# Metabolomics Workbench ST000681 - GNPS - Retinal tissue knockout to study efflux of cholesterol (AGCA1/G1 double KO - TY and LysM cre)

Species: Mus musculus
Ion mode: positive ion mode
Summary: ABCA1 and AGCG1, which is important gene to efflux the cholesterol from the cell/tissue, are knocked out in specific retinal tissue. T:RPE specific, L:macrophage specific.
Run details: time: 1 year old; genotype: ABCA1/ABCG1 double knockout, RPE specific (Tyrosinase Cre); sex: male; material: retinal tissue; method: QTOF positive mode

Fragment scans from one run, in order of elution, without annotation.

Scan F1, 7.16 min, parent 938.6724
938.6650 → 17
796.6011 → 100
788.6131 → 77
655.5596 → 46
654.5581 → 4
653.5544 → 2
599.5024 → 2
184.0731 → 11

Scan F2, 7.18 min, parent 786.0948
778.5784 → 26
637.5577 → 100
392.2971 → 1
387.2875 → 4
386.2784 → 1
354.2807 → 2
185.0756 → 2
184.0735 → 16

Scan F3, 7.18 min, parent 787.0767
784.5735 → 1
778.5734 → 34
768.6402 → 2
762.5850 → 1
637.5548 → 100
387.2881 → 2
354.2827 → 1
186.0774 → 1
185.0759 → 9
184.0734 → 66
124.9984 → 1

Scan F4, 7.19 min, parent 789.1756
787.6591 → 4
787.1059 → 13
786.6581 → 5
786.1045 → 2
778.5737 → 2
637.5582 → 4
606.5536 → 2
525.3759 → 3
524.3732 → 3
505.3474 → 1
504.3444 → 1
185.0755 → 26
184.9614 → 4
184.8564 → 3
184.0732 → 100
125.0001 → 8
86.0975 → 4

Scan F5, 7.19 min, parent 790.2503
788.6189 → 3
788.1020 → 8
525.3732 → 2
186.0779 → 14
185.0761 → 37
184.0731 → 100
125.0001 → 4
86.0979 → 1

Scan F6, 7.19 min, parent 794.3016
791.6266 → 100
790.6251 → 1
653.5485 → 12
186.0783 → 7
185.0766 → 9
184.0737 → 22

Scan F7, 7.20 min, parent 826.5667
826.5634 → 28
794.5718 → 34
791.6247 → 100
767.4926 → 3
653.5467 → 37
611.5463 → 1
186.0772 → 1
185.0774 → 2
184.0738 → 6

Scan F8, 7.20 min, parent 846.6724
846.6702 → 25
838.6332 → 38
791.6274 → 1
788.6165 → 100
184.0735 → 17

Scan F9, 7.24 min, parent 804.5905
804.5976 → 45
792.6302 → 100
792.5323 → 12
746.5801 → 1
734.5695 → 3
663.5742 → 8
651.5351 → 52
605.5533 → 2
580.5374 → 9
579.5306 → 2
415.3217 → 4
390.2733 → 1
389.3043 → 1
387.2872 → 1
186.0770 → 3
185.0760 → 3
184.0728 → 9

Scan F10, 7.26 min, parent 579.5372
579.5367 → 83
561.5840 → 2
561.5457 → 7
536.6126 → 100
536.5214 → 7
536.4363 → 1
536.3341 → 92
515.4623 → 1
515.4172 → 22
480.2744 → 1
442.2906 → 4
347.2326 → 1
329.2143 → 12
329.1636 → 2
301.1406 → 16
292.1205 → 2
291.1254 → 2
291.1075 → 1
284.3298 → 1
263.2569 → 2
262.2495 → 2
253.2528 → 1
236.0556 → 2
235.0497 → 3
143.0158 → 5

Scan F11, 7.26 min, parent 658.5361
658.5413 → 28
641.5101 → 10
623.5090 → 6
579.5323 → 100
579.4748 → 2
579.4493 → 2
561.5500 → 8
543.5333 → 2
536.6141 → 59
536.5259 → 4
536.3403 → 62
515.4136 → 14
480.2717 → 2
359.2590 → 3
348.1763 → 2
339.2909 → 13
337.2779 → 2
329.2108 → 7
301.1432 → 15
291.1104 → 3
285.2205 → 3
267.2123 → 2
263.2605 → 3
262.2562 → 2
253.2622 → 2
203.1824 → 2
163.1512 → 3
143.0150 → 2

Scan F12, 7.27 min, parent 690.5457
690.5390 → 38
658.6176 → 5
658.5538 → 44
658.4932 → 6
658.4575 → 3
641.5068 → 9
623.5080 → 4
579.5373 → 100
579.4368 → 5
579.2814 → 4
561.5397 → 8
549.5192 → 5
536.6100 → 77
536.4120 → 4
536.3428 → 73
515.4117 → 18
378.2855 → 3
339.2917 → 37
337.2770 → 5
329.2122 → 8
313.2761 → 12
301.1490 → 12
299.2571 → 8
291.1164 → 3
285.2215 → 8
267.2092 → 4
253.2547 → 4
201.1651 → 4

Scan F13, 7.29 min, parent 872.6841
872.6891 → 16
864.6492 → 100
814.6348 → 59
789.6190 → 2
219.1736 → 2
184.0734 → 18

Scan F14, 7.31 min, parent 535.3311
535.3356 → 100
517.5185 → 1
479.2731 → 2
441.2922 → 1
391.2841 → 19
366.2614 → 1
329.1651 → 2
291.1141 → 4
279.1606 → 4
273.1064 → 1
265.2719 → 2
264.2695 → 1
261.1490 → 1
235.0521 → 4
167.0337 → 5
149.0236 → 69
147.1166 → 3
121.0289 → 1

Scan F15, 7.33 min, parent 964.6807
964.6844 → 72
835.6572 → 1
818.5709 → 100
805.6821 → 74
775.5269 → 8
760.5925 → 12
677.5496 → 13
655.5692 → 3
633.5891 → 2
184.0737 → 17
164.0077 → 1

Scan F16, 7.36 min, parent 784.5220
773.6425 → 100
756.5689 → 26
741.4907 → 1
738.6285 → 4
725.5029 → 13
643.5812 → 2
643.5483 → 1
632.5704 → 57
631.5615 → 4
624.5989 → 21
615.5651 → 3
601.5162 → 6
579.5411 → 2
576.5702 → 2
548.5399 → 2
219.1748 → 1
184.0730 → 21
146.9818 → 2

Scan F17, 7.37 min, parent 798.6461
790.6221 → 100
790.5300 → 3
784.5796 → 13
773.6378 → 5
739.5188 → 1
657.5724 → 12
656.5703 → 2
649.5568 → 1
649.5184 → 1
632.5687 → 2
615.5298 → 1
605.5500 → 3
406.3088 → 2
391.2831 → 1
385.2740 → 4
186.0764 → 1
185.0755 → 4
184.0724 → 15

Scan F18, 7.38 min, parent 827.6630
827.6580 → 92
802.6330 → 100
802.5515 → 3
798.6127 → 1
790.6229 → 3
784.5371 → 2
768.5835 → 12
759.5365 → 1
644.5920 → 8
197.0808 → 2
184.0731 → 11

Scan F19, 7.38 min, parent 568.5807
550.5461 → 100
548.5385 → 2
532.5343 → 9
520.5346 → 2
284.2852 → 3
283.2812 → 5
282.2807 → 3
266.2745 → 16
265.2719 → 34
264.2675 → 20
254.2734 → 1
253.2716 → 3
252.2687 → 2

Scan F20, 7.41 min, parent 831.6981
831.6938 → 100
829.0513 → 1
820.5887 → 63
773.6246 → 6
771.6067 → 1
762.6019 → 12
679.5669 → 68
663.4915 → 13
184.0721 → 28

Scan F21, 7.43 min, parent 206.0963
189.1068 → 5
182.9611 → 10
150.0277 → 100
149.0230 → 33
121.0244 → 4
65.0410 → 3

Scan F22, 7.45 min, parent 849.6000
791.6334 → 1
762.5967 → 2
748.6248 → 100
607.5613 → 1
184.0732 → 32

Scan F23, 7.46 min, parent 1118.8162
1118.8176 → 100
1115.2388 → 1
849.6019 → 19
791.6235 → 1
762.6089 → 2
748.6245 → 34
184.0728 → 6

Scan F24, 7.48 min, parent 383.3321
383.3332 → 100
380.3504 → 2
380.3064 → 8
380.2621 → 12
380.2324 → 4
380.2017 → 2
366.2578 → 3
363.2974 → 5
363.1863 → 2
301.1424 → 24
261.1531 → 4
261.1257 → 4
251.0515 → 1
247.2452 → 2
232.1673 → 4
195.1194 → 2
178.0575 → 1
175.1073 → 1
173.0774 → 1
157.1020 → 1
149.0235 → 69
137.1365 → 1
135.1219 → 2
133.1104 → 3
115.0765 → 2
81.0688 → 3
71.0598 → 2
59.0500 → 1

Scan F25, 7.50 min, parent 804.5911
804.6000 → 48
772.6212 → 100
772.5473 → 1
748.5202 → 1
744.5104 → 1
713.5340 → 1
704.5598 → 9
663.5709 → 2
631.5677 → 21
563.5414 → 1
414.2722 → 1
413.3046 → 8
392.2907 → 5
313.2754 → 3
184.0730 → 20

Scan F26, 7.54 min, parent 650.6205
650.6196 → 100
617.5145 → 64
614.5468 → 85
610.5427 → 8
599.5073 → 4
592.5695 → 1
575.4987 → 12
574.5555 → 7
361.2756 → 3
337.2737 → 3
313.2729 → 18
287.2365 → 9
269.2271 → 4
203.1777 → 2
59.0627 → 27

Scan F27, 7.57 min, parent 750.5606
750.5580 → 100
748.1695 → 1
730.5760 → 18
726.5391 → 1
685.4351 → 2
589.5556 → 3
392.2929 → 4
367.3177 → 1
339.2904 → 9
88.1129 → 11

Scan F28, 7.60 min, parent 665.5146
609.3993 → 20
608.3948 → 4
568.5676 → 6
553.3356 → 13
552.3350 → 5
550.6288 → 100
550.5563 → 4
497.2731 → 10
496.2693 → 7
495.2635 → 2
441.2089 → 2
440.2089 → 2
284.2965 → 2

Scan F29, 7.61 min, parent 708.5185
701.6229 → 1
701.5812 → 5
701.4086 → 13
667.2393 → 1
665.4843 → 100
665.3574 → 2
663.4573 → 5
663.3973 → 2
609.4009 → 19
608.4011 → 4
607.3889 → 2
568.5851 → 1
568.5574 → 2
567.5621 → 10
566.5571 → 2
565.5567 → 1
553.3773 → 1
553.3345 → 12
552.3234 → 5
551.3331 → 2
550.6260 → 38
550.5707 → 2
497.2683 → 10
496.2648 → 8
495.2696 → 4
441.2028 → 1
440.2148 → 3
439.1980 → 1

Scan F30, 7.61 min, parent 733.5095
708.5642 → 20
708.5115 → 21
701.5851 → 9
701.4216 → 18
665.4683 → 100
663.4803 → 3
663.4476 → 8
609.4000 → 25
607.3972 → 4
592.5714 → 37
591.5744 → 6
568.5598 → 4
567.5628 → 23
566.5687 → 3
565.5601 → 5
553.3363 → 12
552.3301 → 8
551.3269 → 3
550.6302 → 38
497.2733 → 11
496.2695 → 11
495.2596 → 4
440.2072 → 3
394.2954 → 4
341.2946 → 4
340.2894 → 5
184.0720 → 4
71.0617 → 7

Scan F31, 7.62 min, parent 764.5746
764.5766 → 69
751.5645 → 100
736.5582 → 14
733.5887 → 5
733.4976 → 1
665.4761 → 6
663.4482 → 6
623.5037 → 5
609.3951 → 1
607.3921 → 2
592.5774 → 3
579.5376 → 12
551.3381 → 2
550.6305 → 1
184.0735 → 4
102.1282 → 7

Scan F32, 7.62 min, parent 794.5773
764.5830 → 100
751.5629 → 78
736.5685 → 12
733.5929 → 5
733.5237 → 2
708.5013 → 1
665.4855 → 4
663.4544 → 7
653.5429 → 5
623.4966 → 8
607.3958 → 3
592.5859 → 3
579.5317 → 23
551.3368 → 3
495.2600 → 1
186.0782 → 2
185.0760 → 2
184.0735 → 7
132.1376 → 11

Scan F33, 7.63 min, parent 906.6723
906.6718 → 8
866.6653 → 100
866.5366 → 2
863.8839 → 1
848.6234 → 68
848.5256 → 2
808.5941 → 1
806.5830 → 2
802.6843 → 1
802.5717 → 18
794.6761 → 1
794.6425 → 2
794.5959 → 1
792.5585 → 29
790.6326 → 99
764.5781 → 1
759.5664 → 1
759.5198 → 2
751.5648 → 2
661.5536 → 1
651.5349 → 49
184.0729 → 14

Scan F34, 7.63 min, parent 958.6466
958.6569 → 6
906.7190 → 7
906.6547 → 12
906.5471 → 3
866.8177 → 2
866.7446 → 2
866.6612 → 88
866.4967 → 2
848.6180 → 90
848.5490 → 1
846.5473 → 2
808.5761 → 2
802.5778 → 18
798.5312 → 2
794.6299 → 4
792.5584 → 43
790.6308 → 100
764.5792 → 4
759.5294 → 2
751.5562 → 3
681.5791 → 2
680.4807 → 19
663.4544 → 34
651.5363 → 77
607.3972 → 2
588.5591 → 3
579.5477 → 2
184.0743 → 7

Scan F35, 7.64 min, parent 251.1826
241.0363 → 13
233.1142 → 9
177.0557 → 36
149.0684 → 4
149.0580 → 11
149.0231 → 100
121.0281 → 28
59.0525 → 58

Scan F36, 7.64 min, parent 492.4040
475.3036 → 33
419.2214 → 18
327.2581 → 27
327.1823 → 4
327.1600 → 16
327.0795 → 99
327.0245 → 8
326.9990 → 3
310.2249 → 19
307.1081 → 24
251.1819 → 25
251.0735 → 4
251.0449 → 35
250.9996 → 21
233.0429 → 18
228.1020 → 2
205.0829 → 6
174.9939 → 17
152.0654 → 4
149.0348 → 6
149.0210 → 32
137.1389 → 2
102.1278 → 100
60.0809 → 3

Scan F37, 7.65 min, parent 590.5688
590.5693 → 100
492.4300 → 10
492.3584 → 5
492.3178 → 15
492.1105 → 3
475.2913 → 15
419.2365 → 13
377.3196 → 7
363.1856 → 4
327.2956 → 4
327.1930 → 5
327.0760 → 27
327.0035 → 5
310.2314 → 9
307.1035 → 3
251.1839 → 5
251.1153 → 6
251.0421 → 9
195.1210 → 45
177.1134 → 9
174.9876 → 6
168.0554 → 4
151.0947 → 5
149.0594 → 5
149.0216 → 6
133.0838 → 11
107.0712 → 4
59.0613 → 5

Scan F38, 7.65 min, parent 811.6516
809.6532 → 100
809.5799 → 2
790.6324 → 51
752.5804 → 5
750.5771 → 30
668.6118 → 1
628.5912 → 1
628.5439 → 1
626.5820 → 17
184.0721 → 4

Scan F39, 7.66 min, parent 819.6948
812.6157 → 100
812.5326 → 1
811.6214 → 9
809.6466 → 10
790.6325 → 4
761.5894 → 3
753.5425 → 17
752.5754 → 1
750.5887 → 2
629.5459 → 10
627.5343 → 4
607.5685 → 4
186.0783 → 1
185.0756 → 2
184.0725 → 12
146.9821 → 1

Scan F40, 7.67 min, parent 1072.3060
1072.3086 → 8
835.6649 → 100
835.5769 → 5
819.6678 → 4
812.6226 → 3
776.5928 → 24
652.6022 → 12
371.1016 → 1
355.0689 → 1
184.0742 → 3

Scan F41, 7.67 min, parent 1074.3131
1074.3099 → 12
1072.8079 → 1
1072.7703 → 1
1072.7341 → 1
1072.6825 → 3
1072.6141 → 1
1072.3221 → 16
1039.2803 → 1
1037.2812 → 2
1016.7055 → 4
835.6629 → 100
819.6639 → 2
812.6207 → 2
776.5933 → 17
665.4656 → 1
664.4711 → 1
652.6057 → 7
623.5010 → 3
445.1199 → 2
429.0921 → 3
371.0999 → 4
355.0694 → 4
354.2772 → 2

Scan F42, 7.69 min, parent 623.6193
623.6186 → 35
612.5858 → 35
612.5243 → 2
612.4843 → 3
612.3956 → 3
594.5818 → 12
580.5549 → 27
580.5297 → 10
580.2885 → 5
577.5220 → 5
563.5133 → 3
562.5535 → 100
544.5545 → 7
544.5313 → 6
532.5547 → 4
312.3285 → 2
302.1465 → 21
301.1416 → 23
298.3197 → 6
292.3236 → 3
292.3021 → 2
282.2791 → 9
268.2606 → 3
264.2689 → 48
254.2534 → 2
252.2704 → 9
250.2516 → 10
59.0625 → 15

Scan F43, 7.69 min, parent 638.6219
636.5555 → 100
623.6114 → 4
623.5112 → 3
621.5365 → 11
621.3158 → 5
619.5255 → 56
612.5917 → 2
603.5231 → 13
601.5198 → 77
580.5596 → 2
580.5338 → 2
562.5629 → 6
365.2924 → 6
364.2922 → 8
363.2891 → 77
362.1383 → 2
345.2813 → 2
339.2886 → 2
315.2797 → 4
314.2766 → 10
313.2737 → 87
290.2504 → 2
289.2513 → 19
271.2413 → 6
257.2456 → 2
239.2378 → 2
177.1630 → 2
59.0618 → 8

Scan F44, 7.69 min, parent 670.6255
670.6237 → 7
638.6082 → 60
638.5542 → 31
638.3384 → 3
636.5541 → 100
623.6261 → 2
623.6041 → 3
621.5392 → 20
621.3160 → 7
621.2894 → 8
619.5265 → 53
603.5298 → 38
601.5207 → 82
580.5751 → 7
562.5513 → 5
509.2028 → 2
509.1781 → 4
365.2961 → 9
364.2906 → 12
363.2903 → 60
315.2807 → 13
314.2780 → 17
313.2733 → 66
290.2603 → 5
289.2510 → 17
273.2546 → 2
271.2418 → 5
59.0632 → 2

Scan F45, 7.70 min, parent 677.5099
677.5071 → 49
670.6281 → 13
670.5991 → 13
670.5587 → 10
670.5195 → 7
670.4631 → 6
638.6284 → 34
638.5953 → 10
638.5616 → 33
636.5526 → 100
621.5399 → 27
621.3209 → 6
621.2986 → 7
619.5255 → 62
603.5306 → 33
601.5181 → 81
594.5802 → 6
579.5309 → 32
562.5588 → 13
365.2949 → 11
364.2914 → 12
363.2897 → 67
315.3013 → 5
314.2758 → 13
313.2728 → 57
289.2540 → 10
272.2414 → 5
59.0619 → 58

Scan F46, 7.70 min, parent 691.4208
691.4106 → 7
680.4782 → 12
677.5845 → 7
677.5164 → 4
670.6393 → 1
663.4545 → 100
638.6265 → 2
638.5652 → 2
636.5620 → 4
607.3908 → 35
603.5302 → 1
601.5181 → 4
579.5386 → 2
551.3285 → 31
495.2649 → 28
439.2034 → 5
413.2664 → 28
383.1331 → 1
363.2879 → 1
313.2749 → 1
301.1400 → 11

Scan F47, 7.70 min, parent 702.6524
702.6488 → 16
691.6294 → 2
691.5230 → 74
691.4203 → 12
680.5264 → 2
680.4734 → 11
677.5999 → 2
677.5699 → 2
677.5030 → 4
670.5498 → 1
663.4493 → 100
661.3285 → 1
638.6099 → 2
638.5657 → 4
636.5557 → 3
636.5310 → 1
619.5262 → 3
607.3903 → 36
601.5137 → 3
579.5274 → 3
551.3268 → 20
495.2667 → 23
439.1990 → 5
413.2634 → 58
339.2901 → 1
313.2732 → 2
301.1416 → 18
59.0623 → 16

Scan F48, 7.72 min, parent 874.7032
874.6953 → 13
828.6881 → 21
828.5884 → 42
816.6492 → 100
785.5415 → 6
687.5704 → 2
309.2756 → 9
184.0722 → 6

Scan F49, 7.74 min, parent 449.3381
449.3344 → 35
413.2658 → 100
396.2707 → 1
391.2857 → 15
366.2604 → 2
301.1425 → 7
279.1626 → 2
189.0171 → 1
171.0035 → 1
167.0330 → 2
149.0231 → 22
59.0624 → 90

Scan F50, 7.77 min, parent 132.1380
132.1385 → 100
115.1342 → 3
115.0923 → 2
115.0851 → 5
114.1268 → 1
100.1121 → 3
90.0889 → 4
86.0978 → 46
73.0912 → 1
73.0438 → 3
72.0806 → 2
70.0702 → 1
62.9309 → 2
58.0665 → 11
56.0525 → 1

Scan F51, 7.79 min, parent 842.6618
842.6687 → 48
806.6149 → 100
756.5907 → 15
756.5299 → 1
748.5859 → 9
665.5866 → 9
615.5712 → 1
607.5690 → 9
550.6252 → 20
538.3370 → 1
420.3273 → 3
415.3202 → 16
392.2957 → 8
387.2896 → 4
365.3010 → 2
184.0726 → 15
